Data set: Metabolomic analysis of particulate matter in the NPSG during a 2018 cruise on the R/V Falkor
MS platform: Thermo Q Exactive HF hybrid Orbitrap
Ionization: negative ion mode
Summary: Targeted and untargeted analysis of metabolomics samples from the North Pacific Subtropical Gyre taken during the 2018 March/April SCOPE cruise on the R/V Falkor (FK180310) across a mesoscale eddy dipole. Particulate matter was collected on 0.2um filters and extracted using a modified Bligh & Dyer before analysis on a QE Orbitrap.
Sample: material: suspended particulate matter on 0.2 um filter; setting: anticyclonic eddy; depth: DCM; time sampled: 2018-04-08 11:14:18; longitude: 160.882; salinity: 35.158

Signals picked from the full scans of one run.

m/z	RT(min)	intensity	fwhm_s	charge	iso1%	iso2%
159.066	7.65	5.1e5	8	-	-	-
136.051	7.65	4.9e5	5	-	-	-
123.055	7.65	4.5e5	20	-	-	-
133.051	7.65	4.3e5	4	-	-	-
150.066	7.65	4.0e5	16	-	-	-
175.061	7.65	3.8e5	4	-	-	-
96.911	7.65	3.5e5	23	-	-	-
162.067	7.65	3.4e5	7	-	-	-
187.061	7.65	2.9e5	18	-	-	-
186.078	7.65	2.9e5	19	-	-	-
138.066	7.65	2.3e5	20	-	-	-
111.019	7.65	2.1e5	17	-	-	-
84.008	7.65	1.5e5	24	-	-	-
113.060	7.65	1.3e5	6	-	-	-
133.984	7.66	1.6e5	13	-	-	-
207.898	7.66	9.7e4	15	-	-	-
61.027	7.68	3.0e5	17	-	-	-
284.268	7.68	1.5e5	35	-	-	-
347.171	7.68	9.2e4	11	-	-	-
61.017	7.69	3.0e5	10	-	-	-
306.678	7.69	1.9e5	34	-	-	-
271.119	7.69	1.4e5	22	-	-	-
117.055	7.69	1.2e5	9	-	-	-
60.974	7.71	1.9e5	61	-	-	-
291.145	7.71	1.3e5	42	-	-	-
218.896	7.71	1.2e5	6	-	-	-
293.176	7.71	1.2e5	6	-	-	-
75.993	7.73	4.3e5	80	-	-	-
213.073	7.74	1.3e5	10	-	-	-
227.330	7.76	1.7e5	37	-	-	-
259.732	7.77	3.4e5	10	-	-	-
60.957	7.77	2.5e5	27	-	-	-
346.872	7.77	1.2e5	17	-	-	-
222.765	7.79	5.6e5	41	-	-	-
253.093	7.79	2.5e5	15	-	-	-
220.767	7.79	2.4e5	39	-	-	-
298.687	7.80	4.3e5	5	-	-	-
296.689	7.80	2.9e5	3	-	-	-
89.023	7.80	1.2e5	46	-	-	-
137.940	7.80	1.1e5	9	-	-	-
94.913	7.82	3.0e5	7	-	-	-
133.984	7.82	1.3e5	7	-	-	-
60.016	7.82	1.2e5	12	-	-	-
255.736	7.82	9.0e4	15	-	-	-
257.734	7.83	2.9e5	14	-	-	-
150.066	7.83	2.0e5	12	-	-	-
205.901	7.83	1.5e5	39	-	-	-
149.994	7.83	1.5e5	24	-	-	-
147.067	7.83	1.5e5	36	-	-	-
215.781	7.83	1.4e5	14	-	-	-
140.965	7.83	9.0e4	15	-	-	-
103.039	7.85	1.1e5	40	-	-	-
135.894	7.86	1.3e5	22	-	-	-
261.729	7.86	1.1e5	13	-	-	-
146.035	7.86	1.1e5	15	-	-	-
130.040	7.88	4.1e5	14	-	-	-
136.891	7.88	3.8e5	25	-	-	-
171.067	7.88	3.4e5	13	-	-	-
213.784	7.88	2.1e5	16	-	-	-
227.335	7.88	1.6e5	14	-	-	-
172.062	7.88	1.5e5	15	-	-	-
162.066	7.88	1.4e5	26	-	-	-
273.098	7.88	1.4e5	23	-	-	-
221.895	7.88	1.2e5	9	-	-	-
180.812	7.89	2.5e5	21	-	-	-
74.961	7.89	1.2e5	29	-	-	-
330.862	7.89	1.2e5	6	-	-	-
229.108	7.89	8.8e4	10	-	-	-
60.870	7.91	5.3e5	10	-	-	-
176.817	7.91	3.5e5	19	-	-	-
158.844	7.91	3.1e5	35	-	-	-
94.924	7.91	1.9e5	6	-	-	-
110.035	7.91	1.0e5	35	-	-	-
178.815	7.92	5.0e5	17	-	-	-
186.078	7.92	2.1e5	12	-	-	-
245.103	7.92	1.4e5	34	-	-	-
61.009	7.92	1.4e5	33	-	-	-
113.060	7.92	9.1e4	6	-	-	-
148.051	7.94	3.4e5	14	-	-	-
121.051	7.94	3.2e5	6	-	-	-
65.997	7.94	2.7e5	13	-	-	-
136.051	7.94	2.3e5	17	-	-	-
201.113	7.94	2.1e5	54	-	-	-
163.062	7.94	2.0e5	17	-	-	-
167.836	7.94	2.0e5	31	-	-	-
124.051	7.94	1.7e5	20	-	-	-
81.045	7.94	1.7e5	11	-	-	-
125.035	7.94	1.6e5	25	-	-	-
211.786	7.94	1.5e5	5	-	-	-
99.019	7.94	1.4e5	7	-	-	-
60.975	7.94	1.1e5	9	-	-	-
61.010	7.94	1.1e5	10	-	-	-
201.858	7.94	9.9e4	17	-	-	-
131.035	7.95	5.1e5	5	-	-	-
118.040	7.95	3.6e5	9	-	-	-
93.008	7.95	1.6e5	12	-	-	-
198.078	7.95	1.4e5	15	-	-	-
155.071	7.95	8.3e4	31	-	-	-
65.013	7.97	2.3e5	12	-	-	-
115.039	7.97	9.6e4	26	-	-	-
122.035	7.99	2.7e5	17	-	-	-
90.009	7.99	1.6e5	9	-	-	-
116.024	7.99	9.2e4	15	-	-	-
213.073	7.99	9.0e4	18	-	-	-
132.899	7.99	7.8e4	17	-	-	-
171.831	8.00	1.2e5	29	-	-	-
100.039	8.00	8.4e4	6	-	-	-
249.098	8.00	7.7e4	12	-	-	-
157.015	8.00	7.0e4	8	-	-	-
374.869	8.02	2.0e5	21	-	-	-
83.049	8.02	8.6e4	14	-	-	-
185.154	8.02	8.5e4	6	-	-	-
165.019	8.02	7.9e4	6	-	-	-
129.892	8.03	5.2e5	6	-	-	-
376.867	8.03	2.3e5	21	-	-	-
156.872	8.03	1.8e5	23	-	-	-
144.056	8.03	1.4e5	15	-	-	-
222.784	8.05	5.7e5	20	-	-	-
61.018	8.05	2.4e5	9	-	-	-
154.875	8.05	1.7e5	17	-	-	-
177.869	8.05	1.4e5	10	-	-	-
193.071	8.05	1.2e5	19	-	-	-
375.870	8.05	8.5e4	11	-	-	-
247.119	8.05	7.3e4	10	-	-	-
177.837	8.06	2.3e5	21	-	-	-
138.066	8.06	9.2e4	13	-	-	-
296.891	8.06	6.8e4	6	-	-	-
208.934	8.08	4.7e5	36	-	-	-
128.034	8.08	9.0e4	35	-	-	-
133.886	8.09	2.9e5	6	-	-	-
358.856	8.09	1.7e5	12	-	-	-
286.912	8.09	1.6e5	38	-	-	-
136.880	8.09	8.1e4	5	-	-	-
113.060	8.09	7.8e4	17	-	-	-
158.870	8.09	7.1e4	11	-	-	-
60.967	8.11	6.2e5	11	-	-	-
178.833	8.11	5.3e5	19	-	-	-
250.796	8.11	7.4e4	10	-	-	-
61.017	8.12	5.2e5	7	-	-	-
169.833	8.12	2.3e5	30	-	-	-
150.950	8.12	1.2e5	27	-	-	-
204.848	8.12	1.0e5	47	-	-	-
316.707	8.12	9.0e4	12	-	-	-
356.858	8.14	1.6e5	7	-	-	-
312.712	8.14	9.6e4	21	-	-	-
209.934	8.14	5.4e4	4	-	-	-
175.839	8.15	4.2e5	25	-	-	-
226.809	8.15	1.5e5	36	-	-	-
229.108	8.15	9.4e4	20	-	-	-
256.236	8.15	8.5e4	32	-	-	-
202.073	8.15	8.2e4	6	-	-	-
119.024	8.15	6.6e4	9	-	-	-
268.762	8.17	1.4e5	20	-	-	-
270.759	8.18	1.4e5	16	-	-	-
232.925	8.18	1.4e5	38	-	-	-
314.709	8.18	1.3e5	21	-	-	-
137.940	8.18	8.8e4	33	-	-	-
132.056	8.20	6.9e5	6	-	-	-
107.035	8.20	6.4e5	15	-	-	-
130.040	8.20	2.5e5	11	-	-	-
198.078	8.20	1.0e5	11	-	-	-
144.056	8.20	1.0e5	15	-	-	-
358.659	8.20	8.6e4	16	-	-	-
94.956	8.21	3.7e5	58	-	-	-
60.870	8.21	3.3e5	7	-	-	-
173.842	8.21	3.1e5	23	-	-	-
210.931	8.21	2.0e5	30	-	-	-
172.957	8.21	1.1e5	21	-	-	-
191.056	8.21	8.3e4	55	-	-	-
189.880	8.21	7.6e4	26	-	-	-
303.145	8.21	7.5e4	9	-	-	-
101.034	8.21	7.3e4	6	-	-	-
108.019	8.21	7.0e4	16	-	-	-
335.172	8.21	6.4e4	7	-	-	-
108.056	8.21	5.7e4	7	-	-	-
311.912	8.23	1.6e5	27	-	-	-
159.905	8.23	1.5e5	59	-	-	-
336.899	8.23	1.2e5	27	-	-	-
235.119	8.23	7.0e4	22	-	-	-
95.957	8.23	6.5e4	9	-	-	-
61.003	8.25	1.2e5	5	-	-	-
60.983	8.26	5.8e5	18	-	-	-
317.161	8.26	8.2e4	23	-	-	-
189.040	8.26	8.0e4	28	-	-	-
158.908	8.26	6.9e4	7	-	-	-
314.906	8.28	2.5e5	25	-	-	-
224.812	8.28	1.6e5	33	-	-	-
61.009	8.28	1.0e5	22	-	-	-
108.936	8.28	9.3e4	39	-	-	-
222.815	8.28	9.1e4	15	-	-	-
348.870	8.28	7.9e4	18	-	-	-
121.040	8.28	7.6e4	13	-	-	-
271.119	8.28	6.7e4	27	-	-	-
263.114	8.28	6.3e4	7	-	-	-
217.072	8.28	6.2e4	28	-	-	-
155.910	8.29	6.1e5	52	-	-	-
332.916	8.29	2.0e5	30	-	-	-
234.931	8.29	8.4e4	37	-	-	-
172.028	8.29	5.7e4	6	-	-	-
136.076	8.29	5.4e4	18	-	-	-
136.862	8.31	2.9e5	56	-	-	-
168.916	8.31	1.8e5	46	-	-	-
329.923	8.31	1.4e5	31	-	-	-
121.028	8.31	1.2e5	9	-	-	-
190.876	8.31	1.0e5	46	-	-	-
111.055	8.31	8.0e4	12	-	-	-
312.909	8.32	5.6e5	32	1	23	-
61.001	8.32	5.5e5	21	-	-	-
134.864	8.32	5.4e5	53	-	-	-
60.983	8.32	4.4e5	6	-	-	-
93.960	8.32	1.3e5	49	-	-	-
155.001	8.32	1.3e5	51	-	-	-
60.975	8.32	8.3e4	5	-	-	-
225.813	8.32	6.7e4	11	-	-	-
138.874	8.34	2.5e5	47	-	-	-
186.882	8.34	1.7e5	43	-	-	-
140.872	8.34	1.0e5	25	-	-	-
117.055	8.34	7.9e4	6	-	-	-
212.862	8.35	6.8e4	35	-	-	-
258.921	8.37	2.7e5	39	-	-	-
66.009	8.37	1.3e5	12	-	-	-
146.071	8.37	7.1e4	7	-	-	-
61.027	8.39	1.2e5	21	-	-	-
227.333	8.39	1.1e5	22	-	-	-
138.859	8.39	5.2e4	16	-	-	-
330.919	8.40	4.4e5	37	-	-	-
188.879	8.40	1.9e5	42	-	-	-
187.097	8.42	1.8e5	42	-	-	-
208.843	8.42	1.0e5	31	-	-	-
214.859	8.42	9.9e4	43	-	-	-
305.124	8.42	5.3e4	13	-	-	-
206.846	8.45	1.5e5	58	-	-	-
83.049	8.45	7.2e4	36	-	-	-
287.114	8.45	7.0e4	10	-	-	-
113.060	8.45	6.3e4	8	-	-	-
251.945	8.45	5.6e4	35	-	-	-
95.957	8.45	5.1e4	5	-	-	-
136.877	8.46	2.4e5	47	-	-	-
276.932	8.46	1.2e5	33	-	-	-
170.913	8.48	1.7e5	35	-	-	-
61.017	8.48	1.5e5	10	-	-	-
60.967	8.49	3.8e5	6	-	-	-
185.154	8.49	8.2e4	29	-	-	-
158.908	8.49	6.1e4	21	-	-	-
252.942	8.51	1.9e5	40	-	-	-
156.911	8.51	8.8e4	53	-	-	-
197.957	8.52	1.4e5	41	-	-	-
293.176	8.52	5.5e4	6	-	-	-
198.954	8.54	4.6e5	57	-	-	-
257.925	8.54	7.5e4	29	-	-	-
196.064	8.54	5.6e4	38	-	-	-
60.870	8.56	2.2e5	13	-	-	-
131.035	8.57	2.5e5	6	-	-	-
134.035	8.57	2.0e5	12	-	-	-
171.067	8.57	1.8e5	19	-	-	-
140.975	8.57	1.4e5	6	-	-	-
116.024	8.57	1.1e5	6	-	-	-
150.066	8.57	1.0e5	21	-	-	-
172.062	8.57	8.3e4	29	-	-	-
307.140	8.57	7.6e4	49	-	-	-
121.040	8.57	7.6e4	19	-	-	-
217.048	8.59	1.3e5	18	-	-	-
254.939	8.59	8.2e4	38	-	-	-
171.831	8.59	5.1e4	15	-	-	-
303.145	8.59	5.1e4	8	-	-	-
61.027	8.60	7.1e4	25	-	-	-
133.051	8.62	1.4e5	6	-	-	-
95.024	8.62	1.1e5	16	-	-	-
183.067	8.62	5.2e4	8	-	-	-
246.057	8.63	1.8e5	63	-	-	-
331.919	8.63	1.5e5	32	-	-	-
60.947	8.65	8.1e4	12	-	-	-
305.124	8.65	5.2e4	11	-	-	-
61.036	8.66	6.0e4	24	-	-	-
247.119	8.66	5.9e4	33	-	-	-
347.172	8.68	6.5e4	14	-	-	-
253.942	8.68	5.4e4	23	-	-	-
289.070	8.69	5.7e4	16	-	-	-
108.019	8.71	6.8e4	23	-	-	-
116.917	8.71	6.5e4	43	-	-	-
60.869	8.76	1.5e5	8	-	-	-
172.028	8.76	5.6e4	24	-	-	-
146.071	8.76	5.5e4	19	-	-	-
138.066	8.76	5.4e4	6	-	-	-
137.035	8.76	5.3e4	39	-	-	-
66.009	8.79	1.1e5	7	-	-	-
248.054	8.79	7.0e4	22	-	-	-
227.328	8.79	6.9e4	19	-	-	-
69.008	8.83	5.0e4	33	-	-	-
114.919	8.89	6.0e5	55	-	-	-
61.001	8.92	1.3e5	11	-	-	-
111.926	8.94	4.2e5	46	-	-	-
60.983	8.94	1.9e5	8	-	-	-
61.017	8.94	9.7e4	8	-	-	-
89.968	8.95	2.9e5	14	-	-	-
263.114	8.95	9.9e4	30	-	-	-
91.965	8.95	6.0e4	12	-	-	-
116.024	8.98	5.7e4	11	-	-	-
96.921	9.02	3.0e5	44	-	-	-
123.901	9.02	2.7e5	23	-	-	-
164.839	9.02	2.5e5	6	-	-	-
126.903	9.02	2.4e5	54	-	-	-
210.931	9.02	1.6e5	4	-	-	-
125.899	9.02	1.1e5	22	-	-	-
257.939	9.02	6.4e4	8	-	-	-
131.035	9.05	1.3e5	6	-	-	-
122.035	9.05	8.7e4	14	-	-	-
121.040	9.05	5.2e4	7	-	-	-
625.993	9.09	5.1e4	6	-	-	-
60.967	9.11	7.8e4	5	-	-	-
595.498	9.14	8.0e4	22	-	-	-
596.496	9.17	1.0e5	10	-	-	-
464.987	9.19	1.4e5	19	-	-	-
597.495	9.19	1.0e5	20	-	-	-
516.992	9.19	8.2e4	6	-	-	-
677.666	9.19	8.1e4	12	-	-	-
305.977	9.19	8.0e4	20	-	-	-
676.334	9.19	6.8e4	7	-	-	-
487.494	9.19	5.6e4	15	-	-	-
466.984	9.19	5.4e4	28	-	-	-
836.510	9.19	5.0e4	15	-	-	-
622.998	9.20	1.1e5	14	-	-	-
624.995	9.20	8.9e4	16	-	-	-
436.488	9.20	7.5e4	20	-	-	-
301.983	9.22	2.4e5	19	-	-	-
693.336	9.22	1.7e5	14	-	-	-
499.657	9.22	1.5e5	12	-	-	-
461.991	9.22	1.3e5	11	-	-	-
692.670	9.22	9.2e4	15	-	-	-
621.999	9.22	9.2e4	19	-	-	-
766.670	9.22	6.7e4	5	-	-	-
801.340	9.22	6.5e4	20	-	-	-
625.993	9.22	6.4e4	16	-	-	-
787.001	9.22	5.9e4	19	-	-	-
594.499	9.22	5.7e4	7	-	-	-
786.001	9.22	5.7e4	16	3	102	-
569.995	9.22	5.6e4	8	-	-	-
492.487	9.22	5.4e4	6	-	-	-
252.973	9.22	5.3e4	20	-	-	-
443.990	9.22	5.0e4	8	-	-	-
197.973	9.23	5.6e5	25	-	-	-
144.969	9.23	5.1e5	21	-	-	-
838.007	9.23	3.6e5	15	1	35	56
123.948	9.23	3.5e5	22	-	-	-
125.945	9.23	3.2e5	24	-	-	-
836.010	9.23	2.9e5	13	1	62	-
328.485	9.23	2.5e5	15	-	-	-
330.482	9.23	2.3e5	22	-	-	-
354.986	9.23	2.2e5	18	-	-	-
355.985	9.23	2.1e5	18	-	-	-
694.668	9.23	2.0e5	11	-	-	-
462.990	9.23	2.0e5	22	-	-	-
838.673	9.23	1.9e5	15	-	-	-
303.980	9.23	1.9e5	22	-	-	-
108.919	9.23	1.9e5	22	-	-	-
839.338	9.23	1.8e5	6	-	-	-
696.000	9.23	1.7e5	17	1	26	58
460.993	9.23	1.6e5	7	-	-	-
246.982	9.23	1.6e5	20	-	-	-
91.966	9.23	1.5e5	19	-	-	-
696.665	9.23	1.5e5	14	-	-	-
250.976	9.23	1.5e5	25	-	-	-
409.986	9.23	1.4e5	19	-	-	-
515.993	9.23	1.3e5	15	-	-	-
331.480	9.23	1.2e5	15	-	-	-
127.942	9.23	1.2e5	22	-	-	-
199.970	9.23	1.2e5	24	-	-	-
623.996	9.23	1.1e5	19	-	-	-
299.986	9.23	1.1e5	22	-	-	-
677.000	9.23	1.1e5	16	-	-	-
489.492	9.23	1.1e5	10	-	-	-
783.007	9.23	1.1e5	11	-	-	-
327.486	9.23	1.1e5	21	-	-	-
357.982	9.23	1.0e5	19	-	-	-
659.998	9.23	1.0e5	14	-	-	-
658.667	9.23	1.0e5	8	-	-	-
232.925	9.23	9.5e4	8	-	-	-
408.988	9.23	9.0e4	15	-	-	-
660.664	9.23	8.6e4	10	-	-	-
110.916	9.23	8.6e4	18	-	-	-
410.985	9.23	8.6e4	10	-	-	-
358.980	9.23	8.5e4	21	-	-	-
802.006	9.23	8.4e4	18	-	-	-
130.956	9.23	8.3e4	10	-	-	-
766.004	9.23	8.0e4	9	-	-	-
500.988	9.23	7.8e4	7	-	-	-
730.004	9.23	7.7e4	14	1	56	68
491.489	9.23	7.3e4	14	-	-	-
641.664	9.23	7.2e4	15	-	-	-
353.988	9.23	7.2e4	18	-	-	-
437.486	9.23	7.1e4	13	-	-	-
332.479	9.23	7.1e4	12	-	-	-
640.333	9.23	7.0e4	11	-	-	-
172.957	9.23	7.0e4	8	-	-	-
435.489	9.23	6.9e4	14	-	-	-
781.010	9.23	6.7e4	10	-	-	-
411.984	9.23	6.7e4	21	-	-	-
639.668	9.23	6.4e4	8	-	-	-
426.988	9.23	6.4e4	15	-	-	-
678.998	9.23	6.2e4	16	-	-	-
